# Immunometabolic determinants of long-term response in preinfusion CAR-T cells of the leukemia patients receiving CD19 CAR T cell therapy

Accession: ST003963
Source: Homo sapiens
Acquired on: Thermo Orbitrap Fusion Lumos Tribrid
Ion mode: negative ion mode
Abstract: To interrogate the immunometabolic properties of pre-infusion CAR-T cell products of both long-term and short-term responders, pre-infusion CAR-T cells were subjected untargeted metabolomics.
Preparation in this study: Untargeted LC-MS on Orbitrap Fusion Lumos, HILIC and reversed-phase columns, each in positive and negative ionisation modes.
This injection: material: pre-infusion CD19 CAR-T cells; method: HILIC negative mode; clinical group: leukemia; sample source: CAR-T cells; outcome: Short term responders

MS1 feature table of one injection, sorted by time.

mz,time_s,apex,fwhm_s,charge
346.879,470,2.9e4,20,-
118.051,470,2.2e5,4,-
200.055,471,5.7e4,7,-
175.025,471,1.3e5,2,-
292.016,471,4.5e4,10,-
73.029,472,2.4e5,3,-
116.929,472,2.3e5,32,-
201.682,472,6.1e4,3,-
374.094,472,1.7e5,26,1
129.056,472,1.7e5,10,-
178.292,473,5.7e4,7,-
453.123,473,4.5e4,29,-
172.538,473,3.6e4,10,-
295.888,473,2.9e4,17,-
460.167,473,1.2e5,6,-
236.105,473,3.8e4,72,-
202.099,474,1.4e5,11,-
91.030,474,1.3e5,6,-
345.079,474,4.1e4,5,-
459.089,474,3.1e4,9,-
173.034,474,3.0e4,10,-
202.074,474,3.0e4,24,-
201.987,474,2.8e4,15,-
202.055,474,1.7e5,5,-
202.476,474,1.1e5,6,-
202.106,474,8.9e4,7,-
89.814,474,4.9e4,5,-
286.000,474,4.2e4,47,-
683.226,475,2.0e5,7,1
461.043,475,1.3e5,8,-
505.115,475,1.2e5,9,1
293.176,475,9.0e4,88,-
455.102,475,4.9e4,7,-
765.229,475,4.7e4,7,1
363.091,475,4.6e4,7,-
543.046,475,4.3e4,9,-
653.215,475,3.5e4,6,-
461.171,475,2.8e4,5,-
121.044,476,2.8e5,32,1
401.076,476,1.2e5,8,1
288.996,476,1.1e5,57,-
565.136,476,6.7e4,9,-
483.078,476,6.1e4,7,-
406.109,476,6.0e4,8,-
539.020,476,4.0e4,7,-
479.053,476,3.4e4,7,-
177.021,476,2.9e4,76,-
201.686,476,1.3e5,8,-
201.352,476,5.8e4,6,-
202.809,476,5.6e4,6,-
116.025,477,1.7e5,2,-
202.048,477,8.5e4,5,-
383.065,477,3.8e4,8,-
183.103,477,3.5e4,66,-
202.058,477,2.7e5,6,-
115.040,477,2.4e5,22,1
131.035,477,2.1e5,35,-
175.025,477,2.1e5,3,-
257.028,477,1.7e5,5,-
101.024,477,1.7e5,34,-
113.024,477,1.7e5,34,-
417.125,477,1.1e5,8,-
459.135,477,1.1e5,5,-
484.137,477,9.5e4,8,-
415.109,477,9.1e4,9,-
139.001,477,8.5e4,5,-
178.292,477,6.4e4,2,-
132.030,477,6.3e4,4,-
202.040,477,6.2e4,4,-
215.017,477,5.8e4,6,-
189.040,477,5.0e4,4,-
705.208,477,5.0e4,6,-
387.114,477,4.7e4,9,-
445.120,477,3.7e4,6,-
587.119,477,3.3e4,9,-
521.089,477,3.3e4,7,-
157.062,477,2.9e4,114,-
202.473,478,1.2e5,10,-
202.102,478,1.1e5,4,-
201.682,478,9.0e4,3,-
481.118,478,3.7e4,6,-
129.056,478,1.8e5,14,-
202.052,478,8.4e4,6,-
465.068,478,4.5e4,9,-
433.120,478,4.1e4,6,-
399.114,478,3.2e4,4,-
156.031,478,2.9e4,4,-
424.116,479,1.2e5,8,1
341.133,479,6.9e4,9,-
439.086,479,6.9e4,9,-
344.117,479,3.6e4,8,-
462.045,479,2.9e4,8,-
145.014,479,4.6e4,4,-
178.294,479,3.5e4,5,-
287.976,479,2.8e4,14,-
121.044,480,2.8e5,22,-
91.030,480,1.4e5,7,-
194.906,480,6.4e4,51,-
124.122,481,3.0e5,5,-
172.036,481,2.7e5,4,-
74.025,481,1.1e5,10,-
367.061,481,3.8e4,3,-
156.028,481,3.9e4,6,-
73.029,482,2.4e5,7,-
321.049,482,4.1e4,9,-
454.872,482,3.0e4,21,-
150.023,482,2.8e4,11,-
237.950,482,3.4e4,42,-
157.123,482,2.8e4,111,-
161.009,483,3.0e4,7,-
356.920,483,3.3e4,24,-
118.969,483,3.0e4,22,-
116.929,484,2.4e5,51,-
376.892,484,4.5e4,32,-
124.122,486,2.9e5,5,-
242.176,486,4.8e4,74,-
257.960,486,1.6e5,68,-
195.051,486,1.5e5,11,-
316.926,486,9.3e4,34,-
201.682,486,6.7e4,7,-
366.886,486,4.0e4,23,-
371.119,487,2.2e5,30,-
311.098,487,5.3e4,26,-
392.906,487,2.8e4,10,-
202.055,487,1.0e5,5,-
255.075,487,7.2e4,9,-
154.966,487,6.3e4,5,-
375.894,487,6.3e4,31,-
336.935,487,5.8e4,32,-
136.991,487,5.8e4,95,-
178.291,487,4.9e4,6,-
416.887,487,3.0e4,25,-
116.025,488,1.8e5,11,-
335.938,488,7.9e4,24,-
96.970,489,1.9e5,18,-
202.476,489,9.8e4,9,-
394.905,489,8.9e4,33,-
234.929,489,6.7e4,42,-
202.045,489,6.2e4,13,-
202.112,489,5.4e4,5,-
372.123,489,3.5e4,33,-
458.898,489,3.4e4,34,-
73.029,489,3.0e5,15,-
174.041,489,1.8e5,4,-
131.035,489,1.7e5,7,-
175.025,489,1.6e5,8,-
257.028,489,1.3e5,4,-
99.009,489,1.2e5,16,-
178.984,489,7.8e4,75,-
139.001,489,6.0e4,4,-
279.010,490,3.6e4,6,-
364.889,490,8.4e4,21,-
202.472,490,8.1e4,4,-
268.901,490,5.4e4,43,-
371.868,491,1.2e5,35,-
197.994,491,7.9e4,73,-
332.884,491,7.6e4,32,-
198.991,491,5.8e4,60,-
392.851,491,5.6e4,32,-
221.004,491,4.9e4,9,-
398.120,491,3.6e4,6,-
236.999,491,3.3e4,4,-
195.089,491,3.2e4,10,-
214.913,491,2.9e4,41,-
316.117,492,2.3e5,8,1
372.866,492,8.5e4,32,-
280.997,492,8.5e4,68,-
118.023,492,7.5e4,7,-
215.017,492,4.1e4,10,-
346.879,492,3.9e4,22,-
508.813,492,3.6e4,15,-
294.888,492,2.0e5,47,-
227.065,492,1.5e5,6,-
127.051,492,8.8e4,7,-
287.911,492,8.3e4,37,-
235.921,492,4.2e4,24,-
457.168,492,3.9e4,4,-
246.958,492,3.3e4,65,-
436.858,492,3.1e4,30,-
270.898,492,2.8e4,19,-
319.027,493,7.5e4,6,-
218.066,493,3.1e4,8,-
96.970,493,2.2e5,5,-
91.030,493,1.5e5,10,-
172.965,494,4.6e4,5,-
572.805,494,3.6e4,28,-
172.967,495,3.2e4,13,-
295.888,495,3.1e4,37,-
202.055,495,1.3e5,8,-
89.814,495,3.4e4,5,-
117.929,495,3.3e4,55,-
196.903,495,2.9e4,63,-
416.141,496,3.0e4,5,-
174.041,497,1.8e5,4,-
314.873,497,1.2e5,32,-
315.927,497,1.1e5,32,-
316.982,497,1.0e5,67,-
435.861,497,5.4e4,31,-
141.023,497,4.5e4,3,-
391.908,497,4.4e4,23,-
235.953,497,3.0e5,59,-
288.909,497,2.2e5,24,-
278.000,497,2.0e5,7,-
209.934,497,1.2e5,62,-
258.958,497,1.1e5,45,-
202.475,497,9.6e4,5,-
355.978,497,6.8e4,6,-
186.038,497,6.5e4,6,-
474.854,497,6.4e4,32,-
202.049,497,6.2e4,6,-
476.908,497,3.4e4,30,-
139.051,497,2.8e4,48,-
124.122,498,3.0e5,5,-
313.931,498,2.4e5,52,-
96.970,498,2.3e5,2,-
131.046,499,3.1e5,2,-
91.030,499,1.5e5,10,-
201.682,499,8.8e4,6,-
129.031,499,3.6e4,98,-
227.165,499,2.8e4,37,-
147.030,500,2.1e5,8,-
284.098,500,2.9e4,3,-
115.040,500,2.1e5,8,-
131.035,500,1.7e5,17,-
233.978,500,7.3e4,56,-
253.086,500,5.2e4,7,-
255.961,500,5.1e4,69,-
202.114,500,4.9e4,5,-
172.967,500,4.1e4,13,-
283.029,500,3.8e4,5,-
96.970,501,3.0e5,4,-
72.993,501,1.9e5,10,-
99.009,501,1.4e5,20,-
202.057,501,1.2e5,8,-
221.012,501,1.2e5,5,-
202.473,501,1.1e5,4,-
125.024,501,9.6e4,6,-
308.099,501,9.1e4,8,-
242.052,501,8.4e4,5,-
188.056,501,6.7e4,6,-
295.005,501,6.1e4,34,-
225.061,501,6.0e4,5,-
159.030,501,4.9e4,7,-
257.015,501,4.4e4,67,-
383.114,501,4.4e4,4,-
222.061,501,3.8e4,4,-
177.041,501,3.1e4,26,-
161.009,501,6.4e4,4,-
213.049,501,5.8e4,6,-
162.016,501,4.6e4,4,-
305.012,501,4.4e4,6,-
152.986,501,3.6e4,3,-
114.020,502,1.4e5,101,-
172.965,502,4.9e4,7,-
121.044,502,2.9e5,15,-
101.024,502,2.0e5,26,-
113.036,502,1.1e5,7,-
145.051,502,1.1e5,82,-
241.082,502,8.0e4,5,-
124.122,503,2.7e5,3,-
129.056,503,1.7e5,13,-
202.058,503,1.1e5,3,-
221.066,503,2.9e4,56,-
154.015,503,2.8e4,67,-
374.894,504,2.8e5,43,-
116.025,504,1.9e5,32,-
296.051,504,1.1e5,7,-
155.947,504,9.9e4,45,-
430.836,504,9.4e4,29,1
159.066,504,7.2e4,74,-
388.014,504,3.7e4,8,-
352.858,504,3.0e4,49,-
142.020,505,1.6e5,22,-
115.004,505,1.4e5,7,-
147.012,505,3.3e4,32,-
134.018,505,4.7e4,24,-
174.962,506,5.8e4,50,-
274.880,506,5.7e4,34,-
494.828,506,4.9e4,29,1
377.085,506,3.1e4,6,-
89.813,506,3.0e4,2,-
355.088,506,4.3e4,15,-
299.030,506,2.9e4,27,-
230.980,506,2.9e4,36,-
293.891,507,2.8e5,44,-
124.122,507,2.7e5,5,-
311.902,507,1.8e5,46,-
156.944,507,6.2e4,47,-
294.942,507,5.3e4,37,-
289.908,507,3.6e4,33,-
175.062,507,2.8e4,56,-
101.024,507,2.1e5,3,-
143.071,507,1.4e5,152,-
250.994,507,7.2e4,6,-
412.825,507,4.6e4,33,-
200.955,507,4.1e4,8,-
197.007,507,3.1e4,6,-
129.056,508,1.6e5,3,-
312.899,508,1.2e5,43,-
293.945,508,6.9e4,20,-
282.958,508,5.0e4,19,-
72.993,509,1.8e5,9,-
168.991,509,1.6e5,9,-
131.035,509,1.6e5,16,-
152.035,509,3.2e4,26,-
111.009,509,1.3e5,12,-
202.039,509,2.9e4,3,-
101.024,510,2.3e5,2,-
121.030,510,2.0e5,82,-
135.051,510,6.4e4,54,-
532.044,510,4.4e4,6,-
199.098,510,3.9e4,101,-
103.004,511,1.5e5,18,-
202.046,511,9.4e4,7,-
112.015,511,7.6e4,91,-
173.045,511,5.1e4,59,-
324.945,511,3.7e4,5,-
71.014,511,3.6e4,13,-
124.122,511,2.6e5,5,-
368.037,511,1.7e5,5,-
466.014,511,1.3e5,6,-
171.066,511,1.1e5,31,-
450.041,511,1.0e5,6,-
153.991,511,7.3e4,7,-
173.004,511,6.7e4,18,-
510.062,511,6.5e4,6,-
288.969,511,6.0e4,7,-
138.971,511,4.1e4,5,-
693.119,511,3.3e4,3,-
510.007,511,3.3e4,4,-
715.101,511,2.9e4,3,-
404.014,511,2.8e4,5,-
424.033,512,1.5e5,4,1
165.019,512,1.1e5,55,-
246.968,512,3.3e4,7,-
167.036,512,2.9e4,83,-
187.061,512,2.9e4,20,-
302.966,512,2.9e4,18,-
73.029,513,3.0e5,2,-
88.004,513,2.5e5,74,-
171.006,513,1.8e5,6,-
116.035,513,1.4e5,179,-
263.940,513,1.3e5,53,-
201.683,513,1.2e5,7,-
202.055,513,1.2e5,7,-
103.040,513,9.2e4,132,-
502.010,513,7.1e4,4,1
444.033,513,6.9e4,6,-
406.022,513,5.4e4,4,-
201.352,513,5.3e4,26,-
487.997,513,4.9e4,5,-
89.814,513,4.6e4,8,-
336.898,513,4.5e4,18,-
356.090,513,3.9e4,6,-
141.056,513,3.1e4,74,-
201.114,513,2.9e4,49,-
287.976,513,2.9e4,17,-
111.009,513,2.6e5,4,-
115.040,513,2.4e5,47,-
128.035,513,2.2e5,65,-
129.056,513,1.8e5,14,-
98.025,513,1.5e5,114,-
102.020,513,9.7e4,122,-
331.072,513,6.2e4,5,-
127.077,513,4.1e4,29,-
378.134,513,4.0e4,7,-
202.103,514,1.0e5,4,-
156.001,514,6.0e4,75,-
130.957,514,4.2e4,20,-
202.113,514,4.0e4,11,-
358.909,514,3.8e4,12,-
172.965,514,3.8e4,4,-
112.999,515,3.0e5,43,-
297.243,515,4.3e4,101,-
215.017,515,3.2e4,7,-
202.135,515,3.1e4,5,-
73.029,515,2.9e5,9,-
201.686,515,7.9e4,11,-
260.975,515,6.9e4,15,-
187.072,515,6.1e4,6,-
199.023,515,4.9e4,6,-
236.978,515,3.4e4,6,-
124.122,516,2.7e5,2,-
338.898,516,7.3e4,16,-
394.840,516,3.9e4,14,-
312.890,516,3.9e4,7,-
120.060,516,3.6e4,72,-
241.023,516,2.9e4,6,-
278.931,516,3.8e4,17,-
201.077,516,2.9e4,66,-
172.967,516,2.9e4,5,-
138.980,517,1.1e5,18,-
256.896,517,8.2e4,16,-
217.003,517,2.3e5,39,-
401.006,517,1.4e5,5,-
442.987,517,9.2e4,5,-
166.984,517,6.3e4,24,-
302.005,517,5.1e4,5,-
416.876,517,4.5e4,12,-
405.032,518,9.9e4,5,-
